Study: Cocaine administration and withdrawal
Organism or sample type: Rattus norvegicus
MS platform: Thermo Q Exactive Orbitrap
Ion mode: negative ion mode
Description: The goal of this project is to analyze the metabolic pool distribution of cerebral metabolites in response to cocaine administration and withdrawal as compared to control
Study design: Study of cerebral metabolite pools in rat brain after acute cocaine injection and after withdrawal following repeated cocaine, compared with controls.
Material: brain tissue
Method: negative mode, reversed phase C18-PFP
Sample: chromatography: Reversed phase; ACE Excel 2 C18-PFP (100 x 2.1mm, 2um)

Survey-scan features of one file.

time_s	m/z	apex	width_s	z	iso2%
50	196.0	6.7e4	2	-	-
50	197.0	4.7e4	2	1	-
51	116.0	5.1e5	2	1	1
51	222.0	6.1e4	2	1	6
52	179.0	1.6e5	2	1	-
52	665.0	7.4e5	2	1	8
52	304.0	9.9e4	3	1	7
53	151.0	2.8e5	2	1	1
53	817.1	9.4e4	2	1	-
55	415.2	1.9e5	3	1	4
56	666.1	1.6e5	3	-	-
56	196.0	1.1e5	2	1	3
56	862.1	7.4e4	2	1	13
57	201.1	3.8e4	3	1	-
58	283.1	1.0e5	2	1	3
58	305.1	6.6e4	2	1	4
60	181.0	1.6e5	3	1	-
61	192.0	6.9e4	3	1	-
62	349.2	4.4e4	3	1	6
63	827.1	1.0e6	5	1	11
63	151.0	4.7e5	2	1	5
63	978.9	1.4e5	3	1	19
63	148.0	1.2e5	3	1	-
63	755.1	7.3e4	3	1	9
63	357.1	5.5e4	4	1	11
65	183.0	9.3e4	4	-	-
65	165.0	4.7e4	5	1	-
65	122.0	4.5e4	2	1	-
68	346.1	4.3e4	2	1	4
71	989.1	1.0e6	2	1	14
72	168.0	5.3e4	2	1	-
75	206.0	3.8e4	3	1	-
75	223.0	2.0e5	3	1	2
76	242.0	1.3e5	2	1	3
80	236.1	9.2e4	2	1	-
80	656.3	4.1e4	2	1	5
80	130.0	5.2e5	2	1	1
80	737.4	1.7e5	3	1	3
81	818.3	3.2e5	2	1	-
81	819.0	2.0e5	3	-	-
